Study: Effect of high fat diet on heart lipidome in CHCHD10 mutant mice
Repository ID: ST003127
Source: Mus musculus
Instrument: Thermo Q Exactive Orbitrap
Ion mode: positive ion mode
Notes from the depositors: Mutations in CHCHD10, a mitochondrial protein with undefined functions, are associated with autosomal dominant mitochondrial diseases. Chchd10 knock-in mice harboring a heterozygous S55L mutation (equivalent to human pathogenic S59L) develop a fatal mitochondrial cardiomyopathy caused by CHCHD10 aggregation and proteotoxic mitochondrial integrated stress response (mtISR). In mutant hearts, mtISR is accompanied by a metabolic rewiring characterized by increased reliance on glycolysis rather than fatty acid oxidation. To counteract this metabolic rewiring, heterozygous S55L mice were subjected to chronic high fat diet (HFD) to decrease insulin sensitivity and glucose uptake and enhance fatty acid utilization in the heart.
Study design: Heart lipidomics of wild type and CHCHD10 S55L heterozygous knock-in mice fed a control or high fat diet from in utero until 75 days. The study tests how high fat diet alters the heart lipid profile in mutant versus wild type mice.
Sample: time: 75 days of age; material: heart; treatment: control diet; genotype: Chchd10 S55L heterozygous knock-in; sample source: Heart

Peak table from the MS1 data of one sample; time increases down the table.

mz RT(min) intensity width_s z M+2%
648.592 21.99 1.9e6 9 1 11
735.733 22.01 2.0e6 8 1 12
794.686 22.01 2.0e6 8 1 16
721.717 22.01 1.4e6 9 1 -
678.650 22.01 1.1e6 8 1 -
673.570 22.01 9.5e5 17 1 -
707.702 22.01 5.8e5 7 - -
850.656 22.01 5.6e5 8 1 -
598.591 22.01 4.4e5 8 1 -
741.572 22.01 4.0e5 8 1 -
666.686 22.03 2.0e6 8 1 8
652.673 22.03 9.5e5 7 1 -
651.650 22.03 8.9e5 7 - -
856.713 22.03 6.7e5 9 1 -
387.289 22.03 3.2e5 22 - -
632.632 22.03 3.1e5 8 1 -
936.674 22.03 2.9e5 6 - -
888.676 22.03 2.5e5 21 1 -
851.696 22.05 1.1e6 8 1 16
1054.804 22.05 1.1e6 15 1 -
1059.759 22.05 4.9e5 15 1 -
361.273 22.05 4.2e5 8 - -
310.310 22.05 2.6e5 8 - -
575.503 22.06 3.3e5 15 1 -
774.674 22.06 2.5e5 13 1 -
1055.726 22.06 2.3e5 9 - -
804.683 22.08 2.3e6 12 1 15
1028.789 22.08 1.5e6 11 1 43
680.585 22.08 9.4e5 8 1 10
1033.743 22.08 7.7e5 9 1 24
601.518 22.08 5.4e5 12 1 -
884.709 22.08 3.6e5 11 1 -
706.599 22.08 3.5e5 11 1 -
1142.820 22.08 3.4e5 8 1 -
367.320 22.12 2.2e6 8 1 -
774.356 22.12 1.5e6 7 1 -
687.532 22.12 1.1e6 8 1 18
649.575 22.12 9.0e5 11 1 -
758.383 22.12 7.8e5 6 1 -
756.537 22.12 2.5e5 6 - -
